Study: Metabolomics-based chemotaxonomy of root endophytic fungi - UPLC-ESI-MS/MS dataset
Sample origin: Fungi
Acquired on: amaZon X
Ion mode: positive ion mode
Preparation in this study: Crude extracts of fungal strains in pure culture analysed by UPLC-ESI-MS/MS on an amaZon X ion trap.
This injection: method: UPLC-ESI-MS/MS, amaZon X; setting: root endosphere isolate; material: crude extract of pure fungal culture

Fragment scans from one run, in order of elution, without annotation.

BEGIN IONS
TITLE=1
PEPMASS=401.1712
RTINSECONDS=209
133.0964 100
145.0710 61
147.0741 27
151.0683 12
163.0899 32
177.0809 34
178.1027 14
189.0556 53
195.1150 40
207.1045 56
215.0511 30
221.0086 16
239.0589 16
251.0831 46
269.0651 18
295.1134 50
296.1032 14
313.0986 62
339.1956 19
357.1342 62
358.0622 19
383.0800 25
END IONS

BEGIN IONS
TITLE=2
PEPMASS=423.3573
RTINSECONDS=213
128.1466 18
182.1154 25
217.9908 21
231.0222 18
251.0531 27
274.1885 20
292.1156 25
311.9994 28
332.1783 19
350.0801 19
361.0838 20
362.8346 23
379.1660 77
381.0217 30
387.1420 30
401.7543 25
403.1364 24
404.1626 22
404.8232 30
405.1094 100
406.0035 29
421.0148 25
END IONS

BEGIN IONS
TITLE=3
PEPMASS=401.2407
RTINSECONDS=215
133.0711 100
145.0461 46
146.1136 4
147.0213 8
163.1311 9
171.1130 8
177.0719 47
189.0740 29
195.1305 39
207.0878 28
215.0959 37
239.2073 15
251.1255 45
265.1496 5
295.0836 26
313.1455 65
339.1076 9
357.1520 55
358.0494 7
382.0705 8
383.1641 20
384.1325 5
END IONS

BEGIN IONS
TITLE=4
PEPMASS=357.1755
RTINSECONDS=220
133.0779 100
145.1015 55
153.0686 19
163.0610 13
170.9959 10
177.0394 24
188.9348 14
195.0912 21
207.1310 22
215.0550 13
251.0787 32
257.2075 42
269.1635 21
295.0327 22
310.0488 10
313.1599 22
327.1445 46
328.1416 11
337.1801 18
338.0942 12
339.1948 15
340.0965 17
END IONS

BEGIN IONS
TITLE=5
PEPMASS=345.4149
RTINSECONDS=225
169.0428 16
170.0118 2
313.0354 100
314.0504 22
315.1100 1
327.0958 12
328.1078 2
END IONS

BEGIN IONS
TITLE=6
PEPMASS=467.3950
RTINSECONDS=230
143.9592 13
282.9989 11
289.0846 14
336.1161 10
361.0962 14
368.9713 13
377.2719 11
395.3344 11
403.0737 13
405.2194 23
407.1184 10
423.1860 100
423.9631 27
426.8369 12
427.2410 36
429.3030 12
430.8515 23
447.1105 21
448.1531 28
448.3403 13
449.1941 71
451.2310 13
END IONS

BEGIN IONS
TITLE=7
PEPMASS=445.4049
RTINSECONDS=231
133.0610 100
145.0695 40
163.0888 14
171.0416 9
177.0454 38
188.9852 26
195.0651 25
207.0902 36
215.0639 30
239.1228 25
251.1027 44
269.1226 12
283.0820 9
295.1391 38
313.0959 7
339.1092 29
357.1870 77
358.1740 13
383.1488 13
401.1960 47
402.2469 9
427.2028 24
END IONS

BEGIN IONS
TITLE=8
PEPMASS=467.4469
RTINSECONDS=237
171.0536 7
257.0518 7
273.1232 22
291.0551 18
301.8973 9
317.0219 15
319.1155 7
329.3032 19
335.1781 12
348.0532 8
350.0043 17
355.8044 7
362.1156 13
379.1465 6
396.1781 10
405.1082 12
423.1491 100
424.0853 28
425.3972 10
425.7743 9
448.1277 23
449.2509 79
END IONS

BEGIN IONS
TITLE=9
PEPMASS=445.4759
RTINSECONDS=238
133.0811 100
145.0958 45
171.0704 24
177.0731 52
189.0902 39
195.0908 17
207.1421 29
215.0604 41
220.8356 9
221.1327 15
239.1248 40
251.0842 53
295.1117 44
313.0942 16
339.0698 29
340.1765 10
357.1580 73
383.1796 12
401.1814 72
402.1434 15
427.0942 17
427.3587 8
END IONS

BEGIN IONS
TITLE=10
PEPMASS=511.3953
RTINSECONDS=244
240.0549 4
257.0577 4
291.1676 4
336.2532 4
350.1641 4
361.1005 9
379.2044 6
405.2206 9
423.1963 9
447.8949 5
449.2267 14
467.1696 54
468.2037 13
489.2574 24
490.2182 45
490.5809 4
491.1815 100
491.9026 9
492.2108 49
492.8922 4
493.1632 5
494.0967 6
END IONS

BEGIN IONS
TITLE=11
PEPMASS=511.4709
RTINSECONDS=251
171.2091 4
181.9591 13
184.9279 6
261.1469 14
273.0530 13
305.0532 9
339.7404 3
375.1142 3
379.1156 6
405.6781 8
421.1163 11
423.3030 15
447.9905 7
449.2103 16
450.2093 8
467.2466 100
468.1010 19
476.0854 7
477.0844 9
492.0531 6
493.1789 24
493.4190 8
END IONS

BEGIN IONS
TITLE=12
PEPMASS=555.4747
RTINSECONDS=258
213.1158 7
218.9595 10
287.0543 11
317.1552 12
335.1785 14
377.2419 17
379.0668 5
421.1261 10
423.1147 19
449.1998 22
467.3071 27
468.0841 12
491.3031 12
494.1469 10
494.9280 7
511.2476 100
512.1916 39
512.5057 5
512.9803 8
513.1582 12
536.2512 13
537.1562 17
END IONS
